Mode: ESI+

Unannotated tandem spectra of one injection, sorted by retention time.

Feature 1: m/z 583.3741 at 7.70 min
(89.0577,179),
(108.0878,193),
(133.0863,196),
(135.0828,200),
(166.1099,169),
(177.1119,224),
(183.2117,155),
(199.1291,227),
(209.1150,165),
(210.1127,189),
(219.1335,224),
(221.1394,165),
(276.1596,227),
(291.1522,148),
(311.2946,3096),
(312.2986,657),
(320.1785,189),
(527.3623,169),
(551.8314,196),
(564.4184,189),
(569.3082,176),
(572.3831,420),
(572.8804,231),
(580.3702,258),
(580.4523,179),
(580.9031,678),
(581.3014,344),
(581.4005,1143),
(583.3749,10000)

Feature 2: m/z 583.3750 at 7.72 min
(81.0327,157),
(87.0423,161),
(145.0823,182),
(180.1018,153),
(192.1121,161),
(210.1124,376),
(228.1569,161),
(232.1216,169),
(249.0427,293),
(255.2045,157),
(276.1493,223),
(283.2611,277),
(309.2715,231),
(311.2952,3320),
(312.3014,1115),
(313.2992,248),
(413.3753,178),
(418.1757,178),
(425.3383,153),
(525.3362,149),
(558.0190,169),
(572.3900,384),
(572.8910,190),
(579.8770,178),
(580.3504,223),
(580.4576,153),
(580.9005,946),
(581.3083,244),
(581.3994,768),
(583.3755,10000)

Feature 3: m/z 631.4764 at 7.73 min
(89.0584,133),
(109.1035,87),
(110.1069,59),
(124.0787,57),
(125.0974,57),
(125.1347,82),
(133.0863,166),
(134.0846,116),
(146.1079,59),
(167.1000,71),
(189.1125,76),
(190.1281,62),
(199.1284,89),
(201.1094,84),
(215.1430,59),
(227.1274,59),
(239.1665,76),
(245.1451,67),
(294.2108,97),
(309.2781,146),
(310.2837,148),
(311.2963,156),
(312.3032,91),
(313.2740,59),
(395.3783,107),
(413.3707,59),
(414.3792,163),
(421.3928,60),
(587.6141,62),
(611.4031,109),
(613.3600,67),
(627.4272,107),
(627.9146,249),
(628.4395,490),
(629.4591,302),
(631.4759,10000)

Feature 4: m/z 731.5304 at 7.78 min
(89.0612,358),
(97.1012,219),
(133.0880,358),
(177.1153,317),
(205.0166,311),
(215.1261,669),
(265.2558,283),
(283.2655,444),
(309.2802,1395),
(310.2924,231),
(311.2917,2307),
(312.3003,865),
(337.0936,260),
(418.2431,237),
(441.1306,237),
(471.2704,317),
(683.3957,311),
(697.3577,306),
(698.3929,271),
(711.4950,386),
(711.9759,329),
(727.4437,836),
(727.9626,3887),
(728.4559,3096),
(728.5258,1015),
(728.5801,358),
(728.9507,1078),
(729.4122,623),
(729.4644,1685),
(729.9777,744),
(731.5277,10000)

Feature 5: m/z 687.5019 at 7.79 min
(81.0292,172),
(89.0632,166),
(117.0901,210),
(118.0935,198),
(133.0860,164),
(134.0874,115),
(171.1008,221),
(175.1324,221),
(199.1299,141),
(213.1663,152),
(215.1278,304),
(215.1492,158),
(216.1274,141),
(233.1760,187),
(259.1510,112),
(291.2158,227),
(309.2126,152),
(309.2809,609),
(311.2979,408),
(312.3041,112),
(313.2988,227),
(332.7255,112),
(367.2308,112),
(671.7797,121),
(679.4177,118),
(683.4086,129),
(683.7078,112),
(683.9286,1146),
(684.4302,528),
(684.5479,253),
(684.9460,304),
(685.4581,359),
(685.5325,126),
(685.9597,169),
(687.4999,10000)

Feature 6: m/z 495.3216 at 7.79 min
(83.0839,191),
(89.0559,185),
(98.9823,211),
(109.0993,338),
(110.1013,198),
(117.0899,179),
(125.0632,345),
(126.0957,179),
(137.1305,300),
(140.0910,179),
(166.0991,389),
(189.0475,223),
(223.1349,389),
(227.1264,351),
(237.1105,191),
(247.1160,274),
(247.2385,217),
(267.2687,319),
(283.2528,198),
(292.2028,179),
(311.2964,1187),
(312.2994,300),
(325.3140,294),
(328.2198,230),
(337.0883,287),
(395.3696,198),
(453.3397,734),
(454.3347,746),
(475.3725,217),
(480.3029,198),
(484.8449,223),
(491.9092,198),
(492.3180,338),
(493.3497,785),
(493.8139,242),
(495.3203,10000)

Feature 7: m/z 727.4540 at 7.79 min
(103.0760,425),
(117.0882,392),
(121.1024,386),
(193.1170,273),
(200.0893,452),
(207.0158,266),
(215.1283,1316),
(251.1504,306),
(283.2610,352),
(309.2712,578),
(311.2950,2673),
(312.2988,485),
(323.2585,279),
(412.2528,266),
(417.2590,299),
(453.2491,499),
(511.2769,399),
(547.8033,372),
(611.3928,379),
(669.3472,306),
(698.4167,406),
(707.5391,312),
(707.9539,293),
(708.4778,286),
(716.9722,332),
(723.9709,539),
(724.4445,645),
(724.4849,532),
(724.9673,1137),
(725.4813,2108),
(725.5490,372),
(727.4550,10000)

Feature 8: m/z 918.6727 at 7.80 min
(89.0588,207),
(133.0852,1234),
(177.1100,242),
(227.1960,374),
(228.2001,212),
(311.2955,10000),
(312.2988,2178),
(639.3611,270),
(915.6104,936),
(916.6130,699),
(918.6771,3560)

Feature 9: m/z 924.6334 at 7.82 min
(227.1997,588),
(309.2786,184),
(311.2957,214),
(312.2961,189),
(639.3565,277),
(920.5974,177),
(920.6633,230),
(921.6075,349),
(921.6707,165),
(922.0164,547),
(922.6412,150),
(923.0081,209),
(923.0695,133),
(924.6315,10000)

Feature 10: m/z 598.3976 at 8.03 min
(89.0582,261),
(117.0876,123),
(133.0834,179),
(144.0781,207),
(166.0909,232),
(173.0970,129),
(177.1120,232),
(188.1052,245),
(210.1189,114),
(232.1304,118),
(254.1421,404),
(292.2339,118),
(298.1711,152),
(311.2896,132),
(333.1933,243),
(377.2183,277),
(402.8008,145),
(565.8961,207),
(569.3141,266),
(579.4860,154),
(580.4654,134),
(587.4042,391),
(587.9075,447),
(595.3981,175),
(595.4407,227),
(595.9208,1044),
(596.4159,1331),
(596.5953,154),
(598.3974,10000)

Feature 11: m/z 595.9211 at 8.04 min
(89.0583,3118),
(117.0908,1501),
(133.0845,4919),
(166.0889,2725),
(177.1106,2147),
(188.1047,2632),
(210.1171,1593),
(221.1380,2310),
(229.2045,1501),
(232.1267,1201),
(254.1414,2957),
(276.1568,2286),
(298.1783,1501),
(311.2888,6143),
(312.3027,1385),
(320.1834,1732),
(337.3152,3672),
(358.2730,1316),
(461.2650,2842),
(523.2712,1525),
(565.4050,1663),
(579.4836,1755),
(584.9251,1779),
(587.4075,6328),
(587.9059,6025),
(588.4124,1779),
(593.4337,1686),
(594.4037,2678),
(595.9243,10000)

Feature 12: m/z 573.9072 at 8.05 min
(89.0577,226),
(133.0833,613),
(141.0677,222),
(169.1975,222),
(177.1111,263),
(188.1038,230),
(210.1141,358),
(221.1402,358),
(276.1565,383),
(317.1858,235),
(336.2482,354),
(337.3100,366),
(358.2726,515),
(377.2172,206),
(439.2630,206),
(439.7600,675),
(530.3083,206),
(544.3954,214),
(555.4064,235),
(562.9191,296),
(565.3917,679),
(565.8966,807),
(566.4016,239),
(571.4181,10000),
(573.9050,1470)

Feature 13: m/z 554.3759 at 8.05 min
(85.1018,257),
(89.0583,670),
(103.0678,97),
(133.0860,489),
(134.0869,118),
(143.0733,127),
(177.1117,809),
(188.1029,489),
(210.1186,322),
(211.0943,104),
(221.1356,329),
(232.1243,188),
(243.1519,120),
(265.1685,114),
(277.1096,100),
(323.1530,104),
(339.3352,102),
(358.2749,144),
(377.2457,127),
(417.2394,392),
(417.7391,301),
(428.2675,141),
(483.3574,114),
(543.3817,260),
(543.8831,327),
(544.3805,317),
(551.3896,1230),
(551.6413,586),
(551.8934,357),
(552.3921,1305),
(552.6407,285),
(554.3710,10000)

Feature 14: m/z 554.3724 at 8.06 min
(85.1011,170),
(89.0608,448),
(133.0849,466),
(144.0774,266),
(166.0900,113),
(177.1122,266),
(188.1024,296),
(199.1220,115),
(210.1156,329),
(232.1282,178),
(254.1405,96),
(320.1791,113),
(341.3361,115),
(358.7705,105),
(380.2856,142),
(402.0712,87),
(417.2335,178),
(417.7375,150),
(432.8531,80),
(535.4240,89),
(543.3797,462),
(543.8822,257),
(551.3949,856),
(551.6348,257),
(551.8925,682),
(552.3996,873),
(554.3716,10000)

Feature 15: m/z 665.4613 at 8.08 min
(125.0964,125),
(128.0587,95),
(133.0920,197),
(171.0177,148),
(184.0753,243),
(199.1294,188),
(211.0874,97),
(215.1290,160),
(227.1280,169),
(235.1593,132),
(267.1649,114),
(283.2616,158),
(284.2690,185),
(311.2918,338),
(313.2654,86),
(387.2378,167),
(393.2402,137),
(409.2165,744),
(410.2386,127),
(455.3704,225),
(477.3604,366),
(478.3684,83),
(483.3635,125),
(505.3503,250),
(506.3613,114),
(576.4181,127),
(643.5856,141),
(644.5881,123),
(661.9157,114),
(662.3952,100),
(662.4184,102),
(662.4724,313),
(662.5963,93),
(663.4425,607),
(663.9219,132),
(665.4594,10000)

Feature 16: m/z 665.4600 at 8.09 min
(109.0991,137),
(133.0870,187),
(135.0830,109),
(152.9962,128),
(166.0896,137),
(184.0756,436),
(189.1640,128),
(211.0946,228),
(227.1333,153),
(283.2660,212),
(309.2739,496),
(310.2773,128),
(311.2980,520),
(312.2905,171),
(313.2654,112),
(383.2185,134),
(387.2171,134),
(407.2031,128),
(409.2233,685),
(410.2354,140),
(455.3689,146),
(477.3540,676),
(505.3014,109),
(505.3570,358),
(634.9129,125),
(643.5969,206),
(646.4449,112),
(648.4255,112),
(658.0848,109),
(661.9235,215),
(662.4222,274),
(662.4829,212),
(662.9082,171),
(663.4482,925),
(663.5393,224),
(665.4599,10000)

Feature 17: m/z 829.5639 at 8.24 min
(131.0717,194),
(199.1306,306),
(213.1482,145),
(215.1278,209),
(221.1341,198),
(233.9895,142),
(283.2630,157),
(309.2781,332),
(310.2838,291),
(311.2940,321),
(321.2451,172),
(323.2547,328),
(337.2219,157),
(399.1470,153),
(429.3689,477),
(430.3740,354),
(513.2876,164),
(657.4614,142),
(688.9446,157),
(692.9081,145),
(729.4177,149),
(735.5602,142),
(809.5652,194),
(813.5535,168),
(825.5161,470),
(825.6087,358),
(826.0262,198),
(826.5311,481),
(826.5974,466),
(826.7579,175),
(826.8344,209),
(827.0424,466),
(827.5197,1060),
(827.6658,168),
(828.0343,373),
(829.5622,10000)

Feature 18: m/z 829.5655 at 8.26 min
(99.0857,275),
(131.0945,168),
(197.1439,200),
(199.1322,219),
(215.1279,405),
(221.1396,205),
(247.0314,163),
(249.1094,168),
(267.1736,191),
(293.2066,200),
(308.0767,200),
(309.2827,657),
(310.2824,205),
(311.2974,499),
(312.2930,252),
(335.2146,177),
(337.0933,177),
(351.2158,163),
(477.1595,172),
(591.3851,186),
(591.4310,205),
(629.9467,182),
(643.4699,172),
(676.4548,256),
(775.5913,200),
(792.5712,210),
(825.5247,536),
(825.5977,378),
(826.0248,303),
(826.5192,1067),
(826.6062,545),
(827.0215,848),
(827.0936,205),
(827.5467,792),
(828.0186,526),
(829.5638,10000)

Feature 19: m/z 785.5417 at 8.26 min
(83.0868,109),
(119.0819,96),
(121.0643,106),
(133.0906,106),
(175.1340,142),
(215.1347,124),
(267.2668,111),
(273.1850,164),
(302.2074,109),
(309.2820,377),
(310.2827,205),
(311.2955,341),
(312.2959,230),
(339.2560,149),
(411.3619,104),
(501.2656,121),
(728.4358,129),
(738.4727,142),
(754.0168,94),
(762.0281,119),
(769.5231,119),
(781.4975,271),
(781.5426,212),
(781.9470,164),
(781.9926,222),
(782.4940,500),
(782.5433,200),
(783.0013,215),
(783.3931,142),
(783.5005,440),
(783.5483,394),
(783.9879,149),
(785.5400,10000)

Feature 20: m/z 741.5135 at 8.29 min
(89.0551,125),
(95.0804,125),
(131.0835,163),
(133.0928,128),
(135.0817,182),
(174.1202,147),
(199.1304,150),
(203.1491,115),
(215.1308,153),
(297.2382,265),
(309.2821,336),
(310.2786,189),
(311.2937,329),
(312.3028,109),
(321.1902,109),
(321.2474,144),
(339.7379,109),
(483.3747,284),
(484.3623,153),
(484.5276,125),
(501.3322,121),
(523.2606,109),
(525.2920,109),
(615.3721,112),
(644.4728,134),
(645.4026,144),
(726.4863,134),
(733.9796,185),
(737.4608,297),
(737.9747,131),
(738.4709,390),
(738.5327,217),
(738.9481,364),
(739.4941,655),
(739.9775,371),
(741.5134,10000)

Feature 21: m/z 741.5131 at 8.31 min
(87.0417,426),
(129.0938,281),
(133.0846,490),
(151.1149,474),
(163.1108,241),
(177.1067,249),
(187.1243,305),
(213.1279,345),
(215.1266,755),
(257.1979,289),
(283.2617,466),
(307.2611,257),
(309.2753,1671),
(311.2967,313),
(355.2388,313),
(370.0918,337),
(370.4256,313),
(457.2524,458),
(483.3625,289),
(486.9535,385),
(589.1786,265),
(595.1653,241),
(655.6611,313),
(664.9094,265),
(725.5052,305),
(729.4523,249),
(732.4764,281),
(737.5024,297),
(737.9713,426),
(738.4705,2064),
(738.9757,1157),
(739.3920,313),
(739.4770,522),
(739.5502,458),
(739.9439,538),
(741.5117,10000)

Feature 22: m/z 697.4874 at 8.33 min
(105.0681,201),
(136.1246,131),
(151.1543,153),
(192.1112,149),
(199.1314,149),
(219.2108,140),
(221.1466,144),
(225.1340,171),
(227.1322,249),
(227.1992,249),
(256.1361,136),
(283.2616,214),
(307.2629,171),
(309.2810,359),
(310.2808,197),
(311.2903,241),
(364.2550,149),
(366.2461,136),
(413.2065,188),
(530.8139,140),
(533.3786,140),
(561.4161,149),
(604.3708,136),
(612.4068,166),
(634.7086,140),
(684.7667,175),
(686.0773,136),
(689.4274,131),
(694.4892,394),
(695.4681,407),
(695.5000,442),
(695.5580,280),
(695.9612,324),
(697.4873,10000)

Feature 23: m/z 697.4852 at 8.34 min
(85.0639,215),
(91.0514,229),
(111.0799,264),
(133.0885,361),
(140.0913,208),
(149.1141,208),
(181.1125,229),
(199.1174,208),
(233.1447,201),
(243.1202,277),
(265.1889,250),
(291.1594,208),
(307.2705,374),
(309.2795,1124),
(310.2831,298),
(311.2956,1130),
(413.2230,291),
(439.2663,215),
(533.3776,319),
(683.5172,236),
(690.9778,270),
(692.4612,243),
(693.9340,340),
(694.4083,264),
(694.4706,728),
(694.6057,243),
(694.9330,430),
(695.4830,763),
(695.6328,229),
(695.9547,548),
(697.4855,10000)

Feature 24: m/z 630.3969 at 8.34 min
(111.1233,699),
(171.1373,495),
(177.1400,480),
(191.0979,480),
(227.2008,2242),
(228.1993,669),
(283.2618,626),
(309.2767,509),
(311.2968,1033),
(312.2988,539),
(313.2694,990),
(319.1865,495),
(337.2469,509),
(349.1981,640),
(373.2263,626),
(393.3401,568),
(428.3679,626),
(444.3148,466),
(477.3525,582),
(519.1970,553),
(541.3373,495),
(593.4788,480),
(595.4547,539),
(611.4623,844),
(622.0525,728),
(623.1086,495),
(627.3486,742),
(627.4109,1208),
(627.4588,1237),
(627.4951,903),
(627.9131,1412),
(628.2061,553),
(628.3710,946),
(628.4331,1703),
(628.4737,917),
(630.3969,10000)

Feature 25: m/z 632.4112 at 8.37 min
(146.0938,185),
(154.1024,179),
(169.0855,179),
(171.1357,185),
(183.0962,197),
(227.1998,2499),
(228.1989,274),
(281.2489,173),
(283.2703,495),
(311.3078,280),
(313.2628,197),
(330.1532,185),
(339.3260,209),
(345.2418,185),
(353.2720,203),
(369.3242,173),
(435.2242,209),
(596.1552,173),
(598.0699,179),
(611.4462,233),
(629.3859,197),
(629.4512,900),
(629.9302,2123),
(630.4019,1151),
(630.4297,1300),
(630.4970,197),
(630.8906,197),
(632.4113,10000)

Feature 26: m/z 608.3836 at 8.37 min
(103.0727,431),
(113.0574,558),
(159.1069,574),
(210.1216,431),
(211.1160,463),
(227.2010,5679),
(228.2067,893),
(229.2045,622),
(233.2338,446),
(236.1471,431),
(238.1597,590),
(239.1210,590),
(239.2202,479),
(303.2574,463),
(309.2779,574),
(311.1938,463),
(313.2749,1037),
(339.3287,1165),
(341.0406,542),
(354.2300,702),
(383.3295,446),
(431.3927,494),
(433.2642,606),
(590.4727,463),
(605.4313,1212),
(605.4915,479),
(606.4004,1323),
(606.4461,989),
(606.5062,446),
(606.7014,510),
(608.3837,10000)

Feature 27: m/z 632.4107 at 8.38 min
(135.0800,304),
(166.0921,286),
(169.1267,483),
(172.1149,358),
(173.0825,269),
(190.1305,385),
(199.1327,403),
(200.1223,457),
(227.1981,1630),
(228.1975,457),
(257.9110,313),
(309.2739,278),
(309.3013,278),
(313.2824,376),
(429.3714,278),
(452.7289,376),
(477.2532,385),
(483.4039,304),
(530.3386,269),
(530.8481,403),
(592.4541,448),
(612.5023,313),
(629.4321,1003),
(629.4705,815),
(629.9252,1942),
(630.4261,2435),
(630.4761,627),
(630.9013,555),
(632.4091,10000)

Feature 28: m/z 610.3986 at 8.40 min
(119.0445,234),
(119.0853,161),
(163.1177,193),
(220.7973,167),
(227.2002,2186),
(228.2052,385),
(229.1653,172),
(230.2074,161),
(261.2247,172),
(265.2665,219),
(282.2846,172),
(285.9576,161),
(301.1809,167),
(309.2734,255),
(310.3164,182),
(317.2010,167),
(391.1848,182),
(411.3591,531),
(439.7738,208),
(543.5110,167),
(571.3085,193),
(589.3459,167),
(607.4501,682),
(607.6783,161),
(607.9216,978),
(608.3829,1478),
(608.4111,1541),
(608.8869,854),
(610.3989,10000)

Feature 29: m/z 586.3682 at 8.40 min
(124.0788,318),
(125.0983,496),
(139.1072,374),
(219.1045,384),
(227.1305,468),
(227.2025,1683),
(228.2007,421),
(280.2965,262),
(303.1771,356),
(311.2760,337),
(349.3126,318),
(365.3476,299),
(371.2164,281),
(395.1980,327),
(411.1652,346),
(415.2761,299),
(481.2733,253),
(558.0166,908),
(565.3935,271),
(571.4783,318),
(583.1896,243),
(583.4687,561),
(583.8770,458),
(584.2565,299),
(584.3851,1038),
(584.4612,262),
(586.3703,10000)

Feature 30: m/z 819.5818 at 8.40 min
(133.0841,757),
(197.1737,327),
(199.1353,429),
(227.1347,378),
(255.2168,358),
(285.2678,388),
(309.2778,1718),
(310.2771,419),
(323.2602,460),
(385.1750,358),
(393.2981,1063),
(393.3378,429),
(431.2755,327),
(455.3369,327),
(556.4619,409),
(674.4069,388),
(742.7982,358),
(788.0063,399),
(789.5285,327),
(798.4317,348),
(805.1792,338),
(815.5545,3640),
(815.6145,807),
(815.6562,552),
(815.9711,685),
(816.0634,4172),
(816.4631,522),
(816.5544,2537),
(816.6263,1002),
(817.0242,951),
(817.0667,992),
(817.5394,2598),
(817.6997,327),
(817.7560,460),
(818.0222,971),
(819.5824,10000)
